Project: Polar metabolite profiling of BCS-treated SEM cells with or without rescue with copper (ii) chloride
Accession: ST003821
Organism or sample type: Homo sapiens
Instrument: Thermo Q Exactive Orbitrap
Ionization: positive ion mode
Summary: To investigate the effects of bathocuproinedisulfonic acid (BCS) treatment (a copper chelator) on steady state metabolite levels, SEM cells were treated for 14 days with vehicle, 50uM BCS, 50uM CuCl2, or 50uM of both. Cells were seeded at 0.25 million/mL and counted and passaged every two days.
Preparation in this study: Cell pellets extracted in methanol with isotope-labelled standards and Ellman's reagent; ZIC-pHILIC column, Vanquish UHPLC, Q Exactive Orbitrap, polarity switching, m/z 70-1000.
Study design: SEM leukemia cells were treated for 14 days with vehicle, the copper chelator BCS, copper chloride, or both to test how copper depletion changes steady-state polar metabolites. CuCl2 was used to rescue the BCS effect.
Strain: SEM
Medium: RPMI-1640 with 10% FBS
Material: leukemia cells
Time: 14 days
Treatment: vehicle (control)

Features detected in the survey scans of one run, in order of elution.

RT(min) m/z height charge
3.34 97.076 5.3e5 -
3.34 498.879 4.8e5 1
3.34 199.108 3.1e5 -
3.34 140.082 2.1e5 -
3.34 248.058 2.0e5 -
3.34 199.071 1.2e5 -
3.34 626.009 1.2e5 -
3.34 522.251 1.0e5 -
3.34 124.076 9.9e4 -
3.34 219.076 9.6e4 -
3.34 435.218 8.2e4 -
3.34 172.170 7.9e4 -
3.37 187.071 4.9e5 -
3.37 266.113 1.5e5 -
3.37 282.206 1.4e5 -
3.37 196.108 1.4e5 -
3.37 600.059 1.4e5 -
3.37 142.050 1.1e5 -
3.37 663.020 8.3e4 -
3.37 159.113 7.7e4 -
3.39 255.050 6.5e5 -
3.39 162.076 5.9e5 -
3.39 255.097 2.7e5 -
3.39 912.842 2.2e5 -
3.39 187.108 2.1e5 -
3.39 383.216 1.9e5 -
3.39 224.055 1.9e5 -
3.39 167.095 1.7e5 -
3.39 272.060 1.5e5 -
3.39 926.819 9.2e4 -
3.39 163.148 7.3e4 -
3.42 128.071 2.9e5 -
3.42 480.948 2.4e5 -
3.42 131.027 2.3e5 -
3.42 204.123 1.9e5 -
3.42 336.325 1.3e5 -
3.42 312.126 1.0e5 -
3.42 293.195 9.3e4 -
3.42 161.107 8.3e4 -
3.42 260.076 7.5e4 -
3.44 594.040 7.5e5 1
3.44 532.014 4.5e5 -
3.44 900.854 2.0e5 1
3.44 285.107 1.2e5 -
3.44 301.089 1.1e5 -
3.44 123.117 1.1e5 -
3.44 234.133 1.0e5 -
3.44 226.119 9.7e4 -
3.44 73.065 8.1e4 -
3.44 240.142 6.8e4 -
3.46 154.044 1.2e5 -
3.46 121.028 9.7e4 -
3.46 601.052 9.2e4 -
3.49 599.056 5.2e5 -
3.49 207.074 3.3e5 -
3.49 662.018 3.3e5 -
3.49 484.900 2.4e5 -
3.49 172.054 2.0e5 -
3.49 134.081 1.6e5 -
3.49 157.043 1.4e5 -
3.49 155.027 1.2e5 -
3.49 205.064 1.2e5 -
3.49 193.061 1.1e5 -
3.49 257.113 1.1e5 -
3.49 913.844 1.0e5 -
3.49 116.143 9.4e4 -
3.49 537.167 8.8e4 -
3.49 256.053 8.7e4 -
3.49 254.114 7.0e4 -
3.51 111.055 7.5e5 -
3.51 910.845 6.1e5 1
3.51 529.015 5.4e5 1
3.51 894.846 4.8e5 1
3.51 905.889 3.9e5 1
3.51 176.038 3.9e5 -
3.51 474.008 3.3e5 -
3.51 347.144 2.6e5 -
3.51 219.097 2.6e5 -
3.51 169.061 2.2e5 -
3.51 186.089 2.0e5 -
3.51 245.065 1.8e5 -
3.51 97.652 1.5e5 -
3.51 223.071 1.3e5 -
3.51 315.070 1.3e5 -
3.51 386.046 1.1e5 -
3.51 255.170 9.9e4 -
3.51 181.122 9.4e4 -
3.51 316.176 9.1e4 -
3.51 187.054 8.2e4 -
3.51 189.123 8.1e4 -
3.54 126.055 5.3e5 -
3.54 225.039 3.6e5 -
3.54 259.092 2.0e5 -
3.54 368.089 2.0e5 -
3.54 328.109 1.8e5 -
3.54 442.911 1.5e5 -
3.54 102.068 1.3e5 -
3.54 280.162 1.2e5 -
3.54 100.063 1.2e5 -
3.54 533.017 1.2e5 -
3.54 117.070 1.1e5 -
3.54 172.169 9.1e4 -
3.54 133.101 8.4e4 -
3.54 151.021 7.2e4 -
3.56 144.065 2.6e5 -
3.56 461.358 2.2e5 -
3.56 139.050 2.0e5 -
3.56 172.116 2.0e5 -
3.56 506.255 1.8e5 -
3.56 722.505 1.7e5 -
3.56 267.084 1.6e5 -
3.56 121.076 1.5e5 -
3.56 124.039 1.4e5 -
3.56 119.060 1.3e5 -
3.56 735.568 1.3e5 -
3.56 175.123 1.2e5 -
3.56 279.058 1.2e5 -
3.56 184.108 1.1e5 -
3.56 354.074 1.1e5 -
3.56 121.040 1.0e5 -
3.56 524.958 9.9e4 -
3.56 484.253 9.6e4 -
3.56 142.123 9.0e4 -
3.56 289.065 8.3e4 -
3.56 549.952 7.7e4 -
3.59 217.070 8.2e5 1
3.59 186.076 4.7e5 -
3.59 101.072 2.6e5 -
3.59 502.243 2.5e5 -
3.59 120.068 1.6e5 -
3.59 254.084 1.5e5 -
3.59 438.219 1.4e5 -
3.59 282.115 1.4e5 -
3.59 266.066 1.2e5 -
3.59 216.196 1.0e5 -
3.59 481.941 9.9e4 -
3.59 199.060 9.7e4 -
3.59 295.210 9.4e4 -
3.59 194.092 9.1e4 -
3.59 144.102 8.8e4 -
3.59 185.081 8.8e4 -
3.59 201.123 8.0e4 -
3.59 168.069 8.0e4 -
3.59 84.508 7.9e4 -
3.59 274.274 7.2e4 -
3.61 131.034 6.2e5 -
3.61 175.053 2.9e5 -
3.61 294.115 2.1e5 -
3.61 134.060 2.1e5 -
3.61 190.107 1.7e5 -
3.61 251.082 1.6e5 -
3.61 235.007 1.5e5 -
3.61 97.101 1.4e5 -
3.61 177.054 1.2e5 -
3.61 354.335 9.0e4 -
3.61 610.178 8.1e4 -
3.61 174.205 7.4e4 -
3.63 168.065 7.2e5 -
3.63 169.049 5.1e5 -
3.63 523.955 4.7e5 -
3.63 150.055 3.4e5 -
3.63 146.117 2.7e5 -
3.63 116.071 2.1e5 -
3.63 203.103 2.0e5 -
3.63 385.048 1.9e5 -
3.63 536.166 1.8e5 -
3.63 194.085 1.4e5 -
3.63 125.107 1.4e5 -
3.63 188.092 1.4e5 -
3.63 212.055 1.0e5 -
3.63 362.156 9.9e4 -
3.63 459.992 9.3e4 -
3.63 241.082 9.2e4 -
3.63 366.074 8.3e4 -
3.66 270.315 4.2e5 -
3.66 428.949 3.0e5 -
3.66 229.082 2.9e5 -
3.66 162.022 2.3e5 -
3.66 304.247 1.3e5 -
3.66 326.105 1.1e5 -
3.66 219.174 1.1e5 -
3.66 327.077 1.0e5 -
3.66 109.076 9.6e4 -
3.66 195.138 9.5e4 -
3.66 449.336 9.5e4 -
3.68 195.076 5.6e5 -
3.68 95.060 4.7e5 -
3.68 412.935 3.7e5 -
3.68 283.078 2.7e5 -
3.68 202.071 2.2e5 -
3.68 422.976 1.6e5 -
3.68 177.066 1.5e5 -
3.68 151.086 1.4e5 -
3.68 450.966 1.2e5 -
3.68 377.144 1.2e5 -
3.68 350.156 1.2e5 -
3.68 270.115 9.8e4 -
3.68 252.997 9.5e4 -
3.68 136.076 8.6e4 -
3.68 161.107 7.8e4 -
3.71 664.454 2.1e5 -
3.71 461.206 1.6e5 -
3.71 286.097 1.3e5 -
3.71 445.175 1.2e5 -
3.71 704.571 1.1e5 -
3.71 256.038 9.5e4 -
3.71 169.122 8.6e4 -
3.71 71.085 6.6e4 -
3.73 233.157 6.0e5 -
3.73 381.019 4.6e5 1
3.73 216.086 3.2e5 -
3.73 81.045 2.6e5 -
3.73 445.926 2.3e5 -
3.73 447.940 1.8e5 -
3.73 488.007 1.6e5 -
3.73 215.066 1.4e5 -
3.73 314.146 9.3e4 -
3.73 188.128 9.0e4 -
3.76 111.493 2.5e5 -
3.76 448.231 1.7e5 -
3.76 276.195 1.3e5 -
3.76 234.133 9.7e4 -
3.76 144.102 8.3e4 -
3.76 227.066 8.1e4 -
3.78 445.935 4.7e5 -
3.78 226.074 1.7e5 -
3.78 375.091 1.1e5 -
3.78 230.175 8.1e4 -
3.78 195.087 6.8e4 -
3.80 345.080 1.2e5 -
3.80 115.075 9.4e4 -
3.83 290.269 1.2e5 -
3.83 154.086 8.4e4 -
3.85 137.096 8.6e4 -
3.88 722.504 1.2e5 -
3.88 175.090 1.1e5 -
3.88 403.303 1.1e5 -
3.88 90.547 8.9e4 -
3.90 842.944 4.2e5 -
3.90 230.066 1.5e5 -
3.90 205.191 1.1e5 -
3.90 214.099 1.0e5 -
3.90 229.118 1.0e5 -
3.90 232.101 1.0e5 -
3.90 172.169 9.6e4 -
3.90 90.108 8.7e4 -
3.90 173.081 8.3e4 -
3.90 186.149 7.9e4 -
3.90 127.112 7.5e4 -
3.90 107.070 6.6e4 -
3.93 449.967 7.5e5 1
3.93 487.004 6.0e5 -
3.93 237.039 2.8e5 -
3.93 441.436 1.6e5 -
3.93 369.001 1.4e5 -
3.93 215.055 1.3e5 -
3.93 354.075 1.0e5 -
3.93 242.284 1.0e5 -
3.93 217.027 9.0e4 -
3.93 388.340 8.0e4 -
3.93 286.248 7.2e4 -
3.93 328.010 6.8e4 -
3.95 450.588 1.5e5 -
3.95 113.023 1.2e5 -
3.95 228.086 8.9e4 -
3.95 254.066 8.8e4 -
3.95 91.054 8.7e4 -
3.95 216.196 7.6e4 -
3.95 143.106 7.6e4 -
3.95 142.123 6.6e4 -
3.95 109.076 6.4e4 -
3.95 245.077 6.1e4 -
3.97 272.076 1.8e5 -
4.00 446.027 1.7e5 -
4.00 181.090 1.4e5 -
4.00 171.101 8.7e4 -
4.02 172.080 3.4e5 -
4.02 446.946 1.6e5 -
4.02 445.917 1.2e5 -
4.02 413.021 1.1e5 -
4.02 235.169 9.6e4 -
4.02 208.169 9.1e4 -
4.02 178.122 7.7e4 -
4.02 372.318 6.2e4 -
4.05 176.092 2.5e5 -
4.05 90.108 1.4e5 -
4.05 213.123 9.9e4 -
4.07 414.027 3.4e5 -
4.07 202.064 1.3e5 -
4.07 396.198 1.2e5 -
4.07 109.101 8.3e4 -
4.07 197.128 6.7e4 -
4.10 158.100 2.1e5 -
4.10 363.106 2.0e5 -
4.10 285.053 1.4e5 -
4.10 327.077 1.1e5 -
4.10 257.113 1.1e5 -
4.10 330.007 8.9e4 -
4.10 382.981 8.8e4 -
4.10 226.159 8.7e4 -
4.10 272.185 8.4e4 -
4.10 413.942 7.0e4 -
4.10 240.142 6.9e4 -
4.12 112.039 6.5e5 -
4.12 259.081 1.5e5 -
4.12 381.169 1.2e5 -
4.12 87.104 7.5e4 -
4.12 421.322 7.4e4 -
4.14 150.112 2.1e5 -
4.14 441.445 1.0e5 -
4.14 253.082 9.5e4 -
4.14 246.114 9.4e4 -
4.14 90.547 8.7e4 -
4.14 161.096 7.8e4 -
4.14 328.010 6.4e4 -
4.17 161.038 2.6e5 -
4.17 247.038 1.5e5 -
4.19 169.061 9.4e4 -
4.19 174.112 8.9e4 -
4.19 186.095 6.2e4 -
4.22 143.027 3.0e5 -
4.22 335.105 1.7e5 -
4.22 353.042 1.6e5 -
4.22 452.321 1.4e5 -
4.22 830.901 9.5e4 -
4.22 197.092 9.0e4 -
4.22 316.175 7.4e4 -
4.22 165.091 7.1e4 -
4.22 243.097 6.9e4 -
4.24 414.042 3.6e5 -
4.24 174.076 1.9e5 -
4.24 90.108 1.7e5 -
4.24 492.985 1.6e5 -
4.24 165.066 1.0e5 -
4.24 267.061 9.7e4 -
4.24 198.149 7.8e4 -
4.24 287.221 7.3e4 -
4.24 132.102 6.9e4 -
4.24 216.196 6.6e4 -
4.27 125.071 6.2e5 -
4.27 156.085 9.7e4 -
4.27 259.044 8.3e4 -
4.27 338.156 6.6e4 -
4.29 124.063 2.0e5 -
4.29 335.005 1.9e5 -
4.29 240.142 7.7e4 -
4.29 194.084 7.7e4 -
4.29 144.102 6.9e4 -
4.31 243.050 5.7e5 -
4.31 434.332 1.1e5 -
4.31 870.939 9.0e4 -
4.34 446.002 7.1e5 -
4.34 88.112 6.1e5 -
4.34 187.071 1.9e5 -
4.34 418.128 1.8e5 -
4.34 409.943 1.6e5 -
4.34 149.117 1.5e5 -
4.34 450.588 1.3e5 -
4.34 144.078 1.2e5 -
4.34 277.091 9.6e4 -
4.34 245.194 7.9e4 -
4.36 89.996 7.8e5 -
4.36 843.939 3.4e5 1
4.36 280.162 1.2e5 -
4.36 90.547 8.5e4 -
4.36 258.074 8.4e4 -
4.36 168.069 8.1e4 -
4.36 215.139 7.9e4 -
4.36 171.101 7.8e4 -
4.39 125.071 7.6e5 -
4.39 189.196 9.4e4 -
4.39 197.154 7.2e4 -
4.39 230.139 6.7e4 -
4.39 175.123 6.2e4 -
4.41 136.062 3.0e5 -
4.41 202.107 2.6e5 -
4.41 418.120 1.4e5 -
4.41 409.949 1.2e5 -
4.41 217.082 1.2e5 -
4.41 484.254 1.1e5 -
4.41 403.303 1.0e5 -
4.41 177.055 9.5e4 -
4.41 194.052 9.5e4 -
4.41 180.065 7.3e4 -
4.41 136.105 6.8e4 -
4.44 301.088 8.4e4 -
4.44 493.981 7.9e4 -
4.46 285.071 2.4e5 -
4.46 301.102 1.2e5 -
4.46 156.089 8.8e4 -
4.46 170.117 8.7e4 -
4.46 203.055 8.7e4 -
4.46 818.923 8.4e4 -
4.46 154.086 8.0e4 -
4.46 610.179 7.8e4 -
4.46 205.191 7.3e4 -
4.48 127.032 2.9e5 -
4.48 353.116 2.6e5 -
4.48 200.055 1.1e5 -
4.48 169.097 1.0e5 -
